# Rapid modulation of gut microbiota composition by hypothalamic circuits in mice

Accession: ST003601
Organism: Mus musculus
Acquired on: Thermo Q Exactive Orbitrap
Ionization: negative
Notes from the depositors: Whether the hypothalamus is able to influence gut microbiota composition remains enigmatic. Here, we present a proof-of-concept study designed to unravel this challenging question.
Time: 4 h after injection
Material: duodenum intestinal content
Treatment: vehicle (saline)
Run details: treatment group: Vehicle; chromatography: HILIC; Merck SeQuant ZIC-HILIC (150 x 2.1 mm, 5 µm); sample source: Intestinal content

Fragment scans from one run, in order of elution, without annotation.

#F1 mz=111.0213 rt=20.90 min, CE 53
78.9596:100 81.3469:57 91.9912:99

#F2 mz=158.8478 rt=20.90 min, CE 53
51.9318:18 96.0157:20 109.9801:25 158.8481:100

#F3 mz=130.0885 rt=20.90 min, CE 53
61.9883:100 88.0408:5 91.9888:6 91.9938:5 106.9507:4

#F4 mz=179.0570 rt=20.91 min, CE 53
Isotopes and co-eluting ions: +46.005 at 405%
56.5069:67 58.1699:64 59.0138:100 62.1639:70 62.9954:58 71.4598:68 91.9888:77

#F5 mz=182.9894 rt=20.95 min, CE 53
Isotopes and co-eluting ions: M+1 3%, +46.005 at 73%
68.9959:100 112.9870:24

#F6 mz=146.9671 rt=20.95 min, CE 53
61.9883:100

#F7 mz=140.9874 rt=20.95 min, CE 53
69.1053:64 71.5146:57 71.6429:61 91.9928:100 134.9282:68

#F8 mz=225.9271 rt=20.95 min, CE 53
57.1391:10 58.9613:8 61.9884:100 98.6260:8 120.3599:9 180.3941:13 192.3497:13

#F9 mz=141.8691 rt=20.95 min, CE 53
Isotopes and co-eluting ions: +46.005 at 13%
59.3314:70 91.9901:98 130.8083:100

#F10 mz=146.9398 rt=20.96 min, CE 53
61.9883:100

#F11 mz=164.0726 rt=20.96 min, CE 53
51.2613:56 53.6590:52 53.9356:56 61.9884:100 65.3704:49 70.6719:52 78.7544:58 81.4946:59 91.5979:63 132.0370:70

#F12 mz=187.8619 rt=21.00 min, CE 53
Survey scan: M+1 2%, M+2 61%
61.9884:100 141.8694:65 159.8799:41 187.8623:7
